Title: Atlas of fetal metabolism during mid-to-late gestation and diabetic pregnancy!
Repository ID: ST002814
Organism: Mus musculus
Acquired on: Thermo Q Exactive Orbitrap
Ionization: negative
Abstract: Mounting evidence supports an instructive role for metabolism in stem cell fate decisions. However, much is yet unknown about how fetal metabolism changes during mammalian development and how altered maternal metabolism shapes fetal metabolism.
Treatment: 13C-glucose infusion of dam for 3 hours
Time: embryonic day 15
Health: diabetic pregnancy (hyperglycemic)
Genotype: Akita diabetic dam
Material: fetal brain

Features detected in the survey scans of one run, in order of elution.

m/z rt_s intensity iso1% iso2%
166.0767 345 2.4e4 - -
320.0971 345 2.2e4 - -
220.9349 345 2.0e4 - -
297.0447 345 1.9e4 - -
140.9765 345 1.7e4 - -
417.0768 345 1.4e4 - -
172.9563 348 2.5e5 - -
206.0654 348 2.2e5 12 -
149.0437 348 1.8e5 - -
165.0751 348 9.3e4 - -
116.9268 348 8.1e4 - -
191.0890 348 3.4e4 - -
296.0721 348 3.4e4 - -
209.0754 348 3.2e4 - -
134.9714 348 2.3e4 - -
215.0548 348 2.2e4 - -
174.9531 348 2.2e4 - -
129.0571 348 2.2e4 - -
127.9972 348 2.0e4 - -
205.0813 348 1.7e4 - -
433.0712 348 1.5e4 - -
240.1421 348 1.4e4 - -
196.0269 351 1.7e5 - -
187.1071 351 1.3e5 - -
222.0426 351 1.1e5 - -
225.0537 351 1.1e5 - -
114.0670 351 8.9e4 - -
145.0601 351 5.2e4 - -
177.0391 351 3.9e4 - -
305.0098 351 3.8e4 - -
232.9231 351 3.6e4 - -
187.9985 351 3.2e4 - -
235.9521 351 3.1e4 - -
210.0425 351 2.7e4 - -
253.0300 351 2.6e4 - -
250.0556 351 2.6e4 - -
201.0863 351 2.6e4 - -
400.0020 351 2.5e4 - -
470.1062 351 2.4e4 - -
128.0085 351 1.9e4 - -
86.0231 351 1.8e4 - -
347.0240 351 1.8e4 - -
343.0619 351 1.8e4 - -
310.1281 351 1.8e4 - -
360.1037 351 1.7e4 - -
297.1516 351 1.7e4 - -
166.0163 354 2.5e5 - -
131.0445 354 2.0e5 - -
170.9952 354 2.0e5 - -
88.0387 354 1.9e5 - -
114.0426 354 1.1e5 - -
114.0216 354 1.0e5 - -
236.0034 354 8.1e4 - -
114.0502 354 7.6e4 - -
182.9555 354 7.5e4 - -
272.0599 354 5.9e4 - -
365.0342 354 5.8e4 - -
228.9921 354 4.8e4 - -
305.0612 354 4.6e4 - -
292.0459 354 4.6e4 - -
209.0653 354 4.4e4 - -
115.0513 354 4.1e4 - -
429.1491 354 4.0e4 - -
390.9794 354 3.7e4 - -
180.0580 354 3.5e4 - -
114.0623 354 3.3e4 - -
336.8967 354 3.0e4 - -
216.0861 354 2.8e4 - -
173.9560 354 2.8e4 - -
190.0056 354 2.7e4 - -
342.1322 354 2.5e4 - -
406.9002 354 2.3e4 - -
179.0335 354 2.3e4 - -
437.1245 354 2.2e4 - -
414.0690 354 2.1e4 - -
238.0294 354 1.8e4 - -
174.0756 354 1.8e4 - -
118.0210 354 1.7e4 - -
400.0897 354 1.6e4 - -
411.0874 354 1.5e4 - -
313.0026 354 1.4e4 - -
354.0301 357 1.5e5 - -
281.0501 357 1.3e5 - -
372.0918 357 1.1e5 - -
135.0222 357 7.4e4 - -
135.0431 357 7.0e4 - -
354.0814 357 6.3e4 - -
413.1343 357 5.9e4 - -
229.0466 357 5.3e4 - -
114.0231 357 5.3e4 - -
405.1024 357 5.0e4 - -
277.0850 357 4.7e4 - -
473.1185 357 4.2e4 - -
217.1176 357 3.8e4 - -
218.0209 357 3.6e4 - -
215.1022 357 3.5e4 - -
180.0904 357 3.5e4 - -
247.0922 357 3.3e4 - -
594.2071 357 3.2e4 - -
114.0705 357 3.1e4 - -
481.1506 357 3.0e4 - -
114.0598 357 2.9e4 - -
317.1104 357 2.9e4 - -
163.0384 357 2.8e4 - -
172.0450 357 2.7e4 - -
429.0923 357 2.6e4 - -
418.0643 357 2.6e4 - -
162.0391 357 2.4e4 - -
312.1185 357 2.3e4 - -
377.1545 357 2.2e4 - -
339.0922 357 2.0e4 - -
232.0925 357 1.8e4 - -
243.0859 357 1.7e4 - -
334.9898 360 2.5e5 12 -
239.0022 360 2.2e5 - -
132.0285 360 2.2e5 - -
135.0104 360 1.6e5 - -
114.0409 360 1.5e5 - -
316.9792 360 1.4e5 - -
252.1076 360 1.3e5 - -
135.0221 360 1.1e5 - -
114.0865 360 1.0e5 - -
252.0646 360 8.1e4 - -
242.0396 360 8.0e4 - -
183.0278 360 8.0e4 - -
114.0586 360 7.1e4 - -
167.0115 360 6.9e4 - -
333.9934 360 6.0e4 - -
238.0058 360 5.7e4 - -
182.9952 360 5.1e4 - -
114.0577 360 4.6e4 - -
399.0945 360 4.1e4 - -
333.0105 360 4.0e4 - -
132.0649 360 3.5e4 - -
114.0376 360 3.4e4 - -
369.0966 360 3.1e4 - -
315.9829 360 3.0e4 - -
105.0540 360 2.6e4 - -
160.0233 360 2.4e4 - -
190.9466 360 2.3e4 - -
329.1226 360 2.3e4 - -
105.9342 360 2.2e4 - -
244.1177 360 1.9e4 - -
112.0387 360 1.7e4 - -
175.0231 360 1.6e4 - -
230.9848 360 1.6e4 - -
114.0678 363 1.5e5 - -
308.9936 363 1.4e5 - -
211.0378 363 1.4e5 - -
137.0348 363 1.3e5 - -
294.0864 363 7.7e4 - -
159.0758 363 7.5e4 - -
282.0830 363 5.7e4 - -
88.0023 363 3.8e4 - -
114.0180 363 3.4e4 - -
378.1021 363 3.4e4 - -
290.0868 363 3.1e4 - -
283.0770 363 2.5e4 - -
223.0710 363 2.4e4 - -
154.0605 363 1.9e4 - -
94.9821 363 1.6e4 - -
341.1699 367 1.8e5 19 -
363.1521 367 5.5e4 - -
141.0652 367 4.4e4 - -
338.0020 367 3.5e4 - -
361.1235 367 2.6e4 - -
324.0555 367 2.6e4 - -
331.0691 367 2.3e4 - -
159.0395 367 2.1e4 - -
156.0762 367 1.7e4 - -
236.0761 370 2.5e5 8 -
245.1129 370 1.2e5 - -
325.0395 370 1.0e5 - -
362.1009 370 9.9e4 18 27
356.0639 370 6.4e4 - -
339.1904 370 4.9e4 - -
238.0491 370 3.9e4 - -
175.0709 370 3.6e4 - -
342.1176 370 3.3e4 - -
193.0339 370 2.8e4 - -
207.0325 370 1.7e4 - -
172.0961 370 1.4e4 - -
135.0444 373 1.9e5 9 -
355.0501 373 6.8e4 - -
365.1182 373 4.0e4 - -
120.0649 373 3.7e4 - -
204.0863 373 3.5e4 - -
347.1079 373 3.0e4 - -
304.1002 373 2.1e4 - -
191.0546 373 1.9e4 - -
264.0885 373 1.8e4 - -
77.0129 373 1.3e4 - -
191.0375 373 1.3e4 - -
309.0448 376 2.4e5 15 -
99.0435 376 1.6e5 - -
73.0279 376 1.3e5 - -
262.1283 376 9.9e4 - -
141.0151 376 9.9e4 - -
356.1181 376 8.9e4 - -
203.1022 376 7.9e4 - -
